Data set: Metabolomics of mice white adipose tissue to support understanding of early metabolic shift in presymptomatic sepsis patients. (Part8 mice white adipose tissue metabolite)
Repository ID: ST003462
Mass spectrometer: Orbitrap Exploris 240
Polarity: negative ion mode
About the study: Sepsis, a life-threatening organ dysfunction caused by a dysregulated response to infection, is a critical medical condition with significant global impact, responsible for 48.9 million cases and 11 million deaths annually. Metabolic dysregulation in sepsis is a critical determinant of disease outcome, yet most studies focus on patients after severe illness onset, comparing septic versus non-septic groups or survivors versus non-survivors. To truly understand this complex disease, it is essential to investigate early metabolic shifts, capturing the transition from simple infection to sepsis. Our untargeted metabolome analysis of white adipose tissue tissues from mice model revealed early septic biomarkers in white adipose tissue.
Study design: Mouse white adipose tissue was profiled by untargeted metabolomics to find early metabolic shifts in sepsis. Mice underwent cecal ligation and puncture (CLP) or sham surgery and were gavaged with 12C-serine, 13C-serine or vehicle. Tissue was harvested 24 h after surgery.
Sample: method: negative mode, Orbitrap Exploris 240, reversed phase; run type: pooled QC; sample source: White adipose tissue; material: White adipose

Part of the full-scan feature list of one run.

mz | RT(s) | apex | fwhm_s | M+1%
309.996 | 348 | 4.0e4 | 3 | -
235.109 | 349 | 1.4e5 | 3 | -
247.112 | 349 | 7.2e4 | 3 | -
382.101 | 349 | 6.3e4 | 3 | -
221.843 | 351 | 1.8e5 | 58 | -
187.109 | 351 | 1.8e5 | 3 | -
230.843 | 351 | 4.7e4 | 21 | -
221.093 | 351 | 1.2e5 | 3 | -
133.907 | 351 | 1.0e5 | 25 | -
189.870 | 351 | 6.7e4 | 36 | -
141.868 | 351 | 5.7e4 | 72 | -
265.890 | 351 | 3.3e4 | 14 | -
219.863 | 352 | 1.4e5 | 35 | -
346.047 | 352 | 1.3e5 | 3 | -
201.889 | 352 | 1.3e5 | 85 | -
336.018 | 352 | 9.4e4 | 3 | -
511.793 | 352 | 9.2e4 | 38 | -
252.916 | 352 | 7.4e4 | 54 | -
325.989 | 352 | 7.2e4 | 3 | -
157.899 | 352 | 7.0e4 | 73 | -
242.887 | 352 | 5.8e4 | 13 | -
240.872 | 352 | 5.3e4 | 35 | -
126.874 | 352 | 3.6e4 | 21 | -
233.096 | 353 | 8.1e4 | 3 | -
91.912 | 353 | 7.4e4 | 23 | -
159.897 | 353 | 4.0e4 | 13 | -
297.827 | 354 | 6.2e4 | 64 | -
330.052 | 354 | 3.7e4 | 3 | -
611.717 | 354 | 3.6e4 | 29 | -
318.798 | 354 | 5.0e4 | 13 | -
98.907 | 354 | 4.6e4 | 67 | -
298.835 | 354 | 4.3e4 | 24 | -
408.789 | 354 | 3.4e4 | 12 | -
316.801 | 355 | 7.7e4 | 70 | -
279.084 | 355 | 4.5e4 | 3 | -
330.955 | 356 | 1.1e5 | 3 | -
320.927 | 356 | 1.0e5 | 3 | -
203.886 | 356 | 9.1e4 | 21 | -
340.984 | 356 | 6.4e4 | 2 | -
210.885 | 356 | 5.5e4 | 75 | -
494.790 | 357 | 7.9e4 | 67 | -
311.107 | 357 | 5.1e4 | 3 | -
229.156 | 358 | 1.2e5 | 3 | -
93.035 | 358 | 7.2e4 | 3 | -
453.786 | 358 | 7.0e4 | 28 | -
146.935 | 358 | 3.5e4 | 26 | -
263.866 | 358 | 3.2e4 | 36 | -
213.873 | 358 | 8.6e4 | 34 | -
279.906 | 358 | 8.2e4 | 21 | -
289.934 | 358 | 6.0e4 | 71 | -
150.876 | 359 | 4.2e4 | 35 | -
257.913 | 360 | 8.5e4 | 72 | -
361.999 | 360 | 5.6e4 | 3 | -
227.104 | 361 | 2.0e5 | 3 | -
245.114 | 361 | 1.9e5 | 3 | -
231.871 | 361 | 1.1e5 | 65 | -
143.865 | 361 | 3.9e4 | 54 | -
214.880 | 362 | 3.2e4 | 62 | -
242.852 | 363 | 4.9e4 | 70 | -
227.140 | 363 | 3.5e4 | 13 | -
233.097 | 364 | 1.6e5 | 3 | -
293.151 | 364 | 1.2e5 | 2 | -
119.907 | 364 | 9.0e4 | 4 | -
133.907 | 364 | 8.1e4 | 14 | -
163.897 | 364 | 4.0e4 | 7 | -
129.056 | 365 | 6.9e4 | 4 | -
278.115 | 365 | 1.9e5 | 3 | -
171.012 | 366 | 1.1e5 | 3 | -
125.899 | 366 | 4.6e4 | 57 | -
330.204 | 367 | 9.4e4 | 3 | -
292.130 | 367 | 8.7e4 | 3 | -
219.088 | 367 | 3.9e4 | 3 | -
197.890 | 367 | 1.5e5 | 87 | -
357.251 | 367 | 5.8e4 | 3 | -
285.909 | 367 | 5.1e4 | 67 | -
364.049 | 367 | 5.1e4 | 5 | -
599.316 | 367 | 5.0e4 | 3 | -
288.157 | 368 | 8.6e4 | 3 | -
221.093 | 368 | 8.1e4 | 3 | -
346.162 | 368 | 7.7e4 | 3 | -
174.865 | 368 | 4.5e4 | 63 | -
261.128 | 369 | 1.2e5 | 3 | -
201.124 | 369 | 3.3e4 | 5 | -
134.914 | 369 | 3.2e4 | 61 | -
203.082 | 369 | 1.7e5 | 3 | -
348.005 | 369 | 1.6e5 | 3 | -
875.421 | 369 | 1.5e5 | 3 | 118
349.013 | 369 | 1.1e5 | 3 | -
315.117 | 369 | 5.7e4 | 5 | -
293.151 | 370 | 9.8e4 | 3 | -
374.078 | 370 | 5.7e4 | 5 | -
337.976 | 370 | 4.7e4 | 3 | -
859.408 | 371 | 1.2e5 | 3 | 99
145.051 | 371 | 1.2e5 | 5 | -
817.396 | 371 | 7.7e4 | 2 | 134
366.215 | 371 | 5.5e4 | 3 | -
210.950 | 371 | 4.7e4 | 63 | -
289.973 | 371 | 3.6e4 | 3 | -
190.054 | 371 | 1.8e5 | 3 | -
129.936 | 372 | 1.4e5 | 6 | -
117.056 | 372 | 1.3e5 | 3 | -
380.031 | 372 | 1.1e5 | 3 | -
370.002 | 372 | 8.4e4 | 3 | -
240.855 | 372 | 7.9e4 | 61 | -
243.033 | 372 | 3.8e4 | 3 | -
130.875 | 373 | 4.5e4 | 35 | -
330.167 | 373 | 4.5e4 | 5 | -
136.872 | 373 | 4.4e4 | 64 | -
129.056 | 373 | 1.3e5 | 4 | -
392.183 | 373 | 1.3e5 | 3 | -
405.251 | 373 | 7.4e4 | 3 | -
319.984 | 373 | 4.4e4 | 3 | -
164.836 | 374 | 1.8e5 | 77 | -
185.845 | 374 | 1.4e5 | 62 | -
189.858 | 374 | 1.3e5 | 73 | -
204.897 | 374 | 5.6e4 | 55 | -
155.897 | 374 | 5.3e4 | 36 | -
134.875 | 374 | 3.8e4 | 80 | -
187.861 | 375 | 1.8e5 | 63 | -
238.858 | 375 | 1.3e5 | 73 | -
275.880 | 375 | 6.7e4 | 69 | -
210.867 | 375 | 5.2e4 | 54 | -
265.877 | 375 | 3.9e4 | 39 | -
261.128 | 375 | 8.0e4 | 3 | -
302.172 | 375 | 3.9e4 | 3 | -
213.023 | 375 | 3.3e4 | 6 | -
169.925 | 377 | 8.8e4 | 71 | -
279.099 | 377 | 9.7e4 | 3 | -
575.756 | 377 | 8.1e4 | 2 | -
261.088 | 377 | 6.2e4 | 3 | -
308.864 | 378 | 7.2e4 | 86 | -
314.891 | 378 | 5.8e4 | 3 | -
295.880 | 378 | 5.6e4 | 5 | -
212.882 | 378 | 4.1e4 | 73 | -
401.204 | 378 | 3.6e4 | 3 | -
387.959 | 379 | 1.3e5 | 3 | -
324.920 | 379 | 1.1e5 | 4 | -
372.214 | 379 | 1.1e5 | 3 | -
379.930 | 379 | 7.8e4 | 3 | -
309.947 | 379 | 6.0e4 | 3 | -
250.884 | 379 | 5.2e4 | 55 | -
369.901 | 379 | 5.1e4 | 3 | -
294.881 | 379 | 4.4e4 | 5 | -
351.896 | 379 | 4.3e4 | 4 | -
267.953 | 379 | 3.9e4 | 3 | -
361.925 | 379 | 3.5e4 | 3 | -
354.021 | 379 | 1.5e5 | 3 | -
356.018 | 379 | 1.0e5 | 3 | -
329.081 | 379 | 7.8e4 | 3 | -
407.194 | 379 | 4.5e4 | 3 | -
511.235 | 380 | 1.1e5 | 3 | -
293.151 | 380 | 8.3e4 | 2 | -
199.887 | 380 | 4.9e4 | 38 | -
248.887 | 381 | 1.5e5 | 61 | -
267.081 | 381 | 9.6e4 | 3 | -
121.029 | 381 | 7.4e4 | 6 | -
340.836 | 381 | 4.2e4 | 64 | -
165.019 | 382 | 1.6e5 | 5 | -
724.880 | 382 | 3.5e4 | 3 | -
575.284 | 382 | 3.3e4 | 3 | -
153.900 | 383 | 1.2e5 | 87 | -
263.140 | 383 | 1.0e5 | 3 | -
233.861 | 383 | 8.0e4 | 70 | -
630.290 | 383 | 9.0e4 | 3 | 38
368.007 | 385 | 1.4e5 | 3 | -
336.106 | 385 | 8.6e4 | 3 | -
401.988 | 385 | 7.3e4 | 3 | -
304.130 | 385 | 6.6e4 | 2 | -
330.034 | 385 | 6.0e4 | 3 | -
375.021 | 385 | 4.8e4 | 3 | -
146.961 | 387 | 8.0e4 | 112 | -
133.907 | 387 | 7.5e4 | 12 | -
178.051 | 387 | 1.6e5 | 3 | -
367.013 | 387 | 8.4e4 | 5 | -
214.926 | 387 | 3.8e4 | 58 | -
862.456 | 388 | 1.9e5 | 3 | 108
213.964 | 388 | 1.3e5 | 4 | -
232.119 | 388 | 7.7e4 | 3 | -
377.042 | 388 | 5.6e4 | 5 | -
246.992 | 389 | 7.7e4 | 3 | -
269.975 | 389 | 7.0e4 | 4 | -
388.094 | 389 | 5.0e4 | 3 | -
332.165 | 389 | 4.3e4 | 3 | -
280.004 | 389 | 3.3e4 | 3 | -
357.214 | 389 | 3.2e4 | 4 | -
149.887 | 391 | 1.4e5 | 67 | -
456.294 | 391 | 1.1e5 | 3 | -
406.050 | 391 | 7.7e4 | 3 | -
271.166 | 391 | 7.3e4 | 3 | -
396.022 | 391 | 6.2e4 | 3 | -
339.154 | 391 | 3.6e4 | 3 | -
289.895 | 391 | 3.2e4 | 30 | -
92.920 | 391 | 9.7e4 | 67 | -
257.049 | 391 | 4.1e4 | 3 | -
388.005 | 392 | 1.2e5 | 3 | -
385.246 | 392 | 7.3e4 | 4 | -
390.002 | 392 | 7.3e4 | 3 | -
363.065 | 392 | 6.1e4 | 3 | -
499.238 | 392 | 3.3e4 | 3 | -
137.024 | 393 | 7.6e4 | 3 | -
295.112 | 393 | 7.0e4 | 3 | -
406.198 | 393 | 6.3e4 | 3 | -
327.953 | 393 | 5.6e4 | 3 | -
785.898 | 393 | 1.3e5 | 3 | 31
599.274 | 393 | 5.8e4 | 3 | 73
343.199 | 394 | 7.5e4 | 3 | -
302.151 | 395 | 1.8e5 | 3 | 16
330.203 | 395 | 1.5e5 | 3 | -
195.913 | 395 | 3.4e4 | 87 | -
133.907 | 395 | 7.2e4 | 10 | -
378.065 | 396 | 2.0e5 | 3 | -
368.036 | 396 | 1.1e5 | 2 | -
300.193 | 397 | 1.1e5 | 3 | -
391.199 | 397 | 7.3e4 | 3 | -
763.891 | 397 | 4.1e4 | 3 | -
243.890 | 397 | 1.4e5 | 70 | -
399.273 | 397 | 1.2e5 | 3 | -
371.266 | 397 | 7.3e4 | 3 | -
271.929 | 397 | 6.6e4 | 59 | -
644.307 | 397 | 4.2e4 | 3 | -
253.919 | 398 | 1.2e5 | 72 | -
270.971 | 398 | 5.1e4 | 59 | -
213.915 | 399 | 1.3e5 | 100 | -
192.067 | 399 | 9.0e4 | 3 | -
357.214 | 399 | 6.1e4 | 3 | -
235.858 | 399 | 6.1e4 | 59 | -
245.887 | 399 | 5.2e4 | 41 | -
234.924 | 399 | 8.9e4 | 86 | -
485.223 | 399 | 3.5e4 | 5 | -
873.938 | 400 | 1.5e5 | 3 | 101
371.230 | 400 | 9.4e4 | 3 | -
316.188 | 400 | 8.3e4 | 4 | -
159.066 | 400 | 7.0e4 | 3 | -
151.884 | 400 | 6.0e4 | 55 | -
326.209 | 400 | 5.6e4 | 3 | -
344.183 | 401 | 7.1e4 | 5 | -
211.018 | 401 | 6.4e4 | 3 | -
388.094 | 401 | 1.3e5 | 3 | -
378.065 | 401 | 1.0e5 | 3 | -
408.178 | 401 | 3.6e4 | 3 | -
341.935 | 402 | 1.7e5 | 6 | -
225.008 | 402 | 1.1e5 | 8 | -
358.198 | 402 | 1.1e5 | 3 | -
330.203 | 403 | 1.1e5 | 3 | -
295.112 | 403 | 9.5e4 | 3 | -
791.905 | 403 | 6.1e4 | 3 | 69
94.917 | 403 | 3.5e4 | 67 | -
333.904 | 404 | 6.3e4 | 5 | -
529.213 | 404 | 4.8e4 | 2 | -
392.183 | 404 | 3.7e4 | 3 | -
354.913 | 404 | 3.2e4 | 3 | -
121.029 | 405 | 1.5e5 | 3 | -
331.906 | 405 | 1.4e5 | 6 | -
350.172 | 405 | 1.3e5 | 3 | -
487.161 | 405 | 7.7e4 | 2 | -
371.230 | 405 | 5.2e4 | 3 | -
364.188 | 405 | 5.1e4 | 5 | -
405.251 | 405 | 5.0e4 | 3 | -
452.238 | 405 | 1.1e5 | 3 | -
401.241 | 405 | 8.8e4 | 3 | -
374.222 | 405 | 7.5e4 | 3 | -
384.251 | 405 | 3.9e4 | 3 | -
334.177 | 405 | 3.8e4 | 4 | -
207.012 | 406 | 8.2e4 | 3 | -
133.907 | 406 | 5.5e4 | 7 | -
402.021 | 406 | 5.3e4 | 3 | -
158.082 | 406 | 3.6e4 | 7 | -
422.078 | 407 | 1.7e5 | 3 | -
412.050 | 407 | 1.1e5 | 3 | -
159.066 | 407 | 7.3e4 | 3 | -
168.989 | 407 | 5.2e4 | 3 | -
387.941 | 407 | 4.9e4 | 3 | -
513.255 | 408 | 2.0e5 | 3 | 27
321.095 | 408 | 1.0e5 | 3 | -
762.396 | 408 | 9.4e4 | 3 | 99
435.239 | 408 | 8.1e4 | 3 | -
115.076 | 408 | 4.9e4 | 3 | -
435.088 | 408 | 4.6e4 | 3 | -
399.261 | 408 | 4.1e4 | 5 | -
442.217 | 409 | 1.5e5 | 3 | -
462.257 | 409 | 6.8e4 | 3 | -
929.134 | 409 | 6.0e4 | 3 | 127
390.171 | 409 | 4.8e4 | 2 | -
445.267 | 409 | 4.1e4 | 3 | -
316.167 | 409 | 6.7e4 | 3 | -
392.219 | 409 | 4.9e4 | 3 | -
271.065 | 410 | 4.2e4 | 3 | -
314.209 | 411 | 1.7e5 | 3 | -
331.036 | 411 | 8.1e4 | 3 | -
377.041 | 411 | 7.0e4 | 3 | -
428.201 | 411 | 6.6e4 | 3 | -
247.119 | 411 | 6.1e4 | 3 | -
367.013 | 411 | 6.0e4 | 2 | -
402.021 | 411 | 4.9e4 | 3 | -
102.934 | 411 | 4.4e4 | 8 | -
391.149 | 411 | 4.4e4 | 3 | -
404.017 | 411 | 4.3e4 | 5 | -
345.143 | 411 | 4.0e4 | 3 | -
178.904 | 411 | 3.7e4 | 20 | -
412.050 | 411 | 1.5e5 | 4 | 21
236.979 | 411 | 9.9e4 | 4 | -
300.193 | 411 | 7.9e4 | 3 | -
230.140 | 411 | 7.3e4 | 3 | -
377.081 | 411 | 4.6e4 | 3 | -
301.914 | 412 | 1.9e5 | 3 | 14
357.948 | 412 | 1.7e5 | 3 | -
311.943 | 412 | 1.6e5 | 3 | -
347.919 | 412 | 1.5e5 | 3 | -
329.953 | 412 | 1.2e5 | 3 | -
328.995 | 412 | 1.1e5 | 3 | -
337.890 | 412 | 6.8e4 | 3 | -
499.239 | 412 | 6.6e4 | 3 | -
291.885 | 412 | 6.1e4 | 3 | -
293.884 | 412 | 6.0e4 | 4 | -
349.916 | 412 | 5.6e4 | 3 | -
340.224 | 412 | 5.0e4 | 3 | -
179.035 | 413 | 4.1e4 | 8 | -
357.214 | 414 | 8.9e4 | 3 | -
362.209 | 414 | 8.4e4 | 3 | -
371.230 | 414 | 5.7e4 | 5 | -
133.907 | 414 | 5.3e4 | 11 | -
306.131 | 414 | 4.4e4 | 3 | -
289.141 | 415 | 2.1e5 | 3 | -
243.135 | 415 | 1.3e5 | 3 | -
131.071 | 415 | 1.2e5 | 5 | -
330.204 | 415 | 7.5e4 | 3 | -
346.180 | 415 | 7.1e4 | 3 | -
198.114 | 415 | 5.5e4 | 3 | -
279.112 | 415 | 5.0e4 | 3 | -
311.140 | 415 | 1.9e5 | 3 | -
516.287 | 415 | 1.0e5 | 3 | -
454.267 | 415 | 6.5e4 | 2 | -
600.290 | 415 | 5.1e4 | 3 | -
154.974 | 415 | 4.1e4 | 61 | -
556.275 | 415 | 3.7e4 | 3 | -
316.167 | 416 | 1.0e5 | 3 | -
360.196 | 416 | 1.0e5 | 2 | -
474.189 | 416 | 4.8e4 | 3 | -
462.186 | 417 | 1.2e5 | 3 | -
274.166 | 417 | 7.5e4 | 3 | -
547.239 | 417 | 4.7e4 | 3 | -
358.198 | 417 | 4.7e4 | 3 | -
384.175 | 417 | 1.9e5 | 3 | -
195.874 | 417 | 6.3e4 | 61 | -
433.246 | 417 | 4.6e4 | 3 | -
102.934 | 417 | 3.9e4 | 5 | -
270.182 | 417 | 3.9e4 | 3 | -
333.178 | 418 | 1.0e5 | 3 | -
514.325 | 418 | 6.6e4 | 3 | -
316.188 | 418 | 5.0e4 | 3 | -
306.159 | 418 | 4.9e4 | 3 | -
378.204 | 418 | 4.5e4 | 3 | -
487.306 | 419 | 4.8e4 | 3 | -
372.214 | 419 | 4.3e4 | 9 | -
243.026 | 419 | 3.4e4 | 3 | -
510.313 | 419 | 3.2e4 | 3 | -
527.271 | 419 | 9.1e4 | 3 | -
344.219 | 419 | 4.4e4 | 3 | -
456.233 | 420 | 1.6e5 | 3 | 21
280.953 | 420 | 1.0e5 | 3 | -
127.076 | 420 | 9.0e4 | 3 | -
318.192 | 420 | 7.7e4 | 3 | -
378.217 | 420 | 5.1e4 | 5 | -
405.235 | 420 | 3.6e4 | 3 | -
172.098 | 421 | 1.7e5 | 3 | -
199.043 | 421 | 7.8e4 | 3 | -
196.025 | 421 | 7.2e4 | 3 | -
103.040 | 421 | 5.7e4 | 5 | -
318.004 | 421 | 4.8e4 | 3 | -
415.235 | 421 | 8.5e4 | 3 | -
111.082 | 421 | 6.0e4 | 3 | -
406.235 | 421 | 3.9e4 | 3 | -
180.989 | 422 | 1.4e5 | 4 | -
261.134 | 422 | 7.4e4 | 3 | -
137.024 | 422 | 6.6e4 | 5 | -
101.981 | 422 | 5.5e4 | 48 | -
152.978 | 422 | 5.0e4 | 51 | -
488.205 | 423 | 8.5e4 | 3 | -
224.895 | 423 | 7.6e4 | 15 | -
274.112 | 423 | 7.5e4 | 3 | -
178.880 | 423 | 4.5e4 | 68 | -
374.211 | 423 | 1.1e5 | 5 | 22
334.036 | 423 | 7.5e4 | 3 | -
241.054 | 423 | 4.8e4 | 3 | -
324.007 | 423 | 4.5e4 | 3 | -
387.941 | 423 | 4.1e4 | 4 | -
557.331 | 424 | 1.7e5 | 3 | -
364.188 | 424 | 8.1e4 | 3 | -
157.087 | 424 | 6.3e4 | 3 | -
499.239 | 424 | 6.2e4 | 3 | -
225.008 | 424 | 5.5e4 | 4 | -
201.113 | 424 | 5.1e4 | 3 | -
333.156 | 424 | 3.5e4 | 6 | -
376.224 | 425 | 1.1e5 | 4 | 30
182.989 | 425 | 8.0e4 | 7 | -
241.108 | 425 | 7.7e4 | 3 | -
217.108 | 425 | 6.9e4 | 3 | -
514.325 | 425 | 6.9e4 | 3 | -
487.306 | 425 | 6.8e4 | 3 | -
490.217 | 425 | 6.8e4 | 3 | -
